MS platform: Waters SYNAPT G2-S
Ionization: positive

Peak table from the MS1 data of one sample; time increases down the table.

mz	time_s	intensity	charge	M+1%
255.878	22	5.5e2	-	-
110.072	37	1.7e3	-	-
142.949	46	2.3e3	-	-
154.050	46	2.3e3	-	-
101.060	46	2.1e3	-	-
314.085	46	1.5e3	-	-
187.072	46	1.1e3	-	-
197.053	46	9.7e2	-	-
111.056	46	8.6e2	-	-
129.103	46	8.3e2	-	-
176.068	46	7.5e2	-	-
183.076	46	7.5e2	-	-
159.077	46	5.5e2	-	-
124.076	51	2.2e3	-	-
144.066	51	1.3e3	-	-
378.929	51	9.7e2	-	-
231.097	51	6.6e2	-	-
196.963	51	5.9e2	-	-
404.997	54	1.9e3	-	-
230.982	54	1.8e3	-	-
112.040	54	1.7e3	-	-
384.187	54	1.7e3	-	-
124.051	54	1.6e3	-	-
186.991	54	9.3e2	-	-
158.093	54	9.3e2	-	-
173.962	54	7.1e2	-	-
223.938	54	6.7e2	-	-
242.982	54	4.9e2	-	-
269.111	59	2.2e3	-	-
122.061	59	2.0e3	-	-
158.129	59	1.7e3	-	-
123.045	59	1.5e3	-	-
240.084	59	1.4e3	-	-
246.041	59	1.4e3	-	-
184.097	59	1.4e3	-	-
172.097	59	1.4e3	-	-
222.074	59	1.3e3	-	-
124.991	59	1.2e3	-	-
248.149	59	1.1e3	-	-
287.100	59	6.5e2	-	-
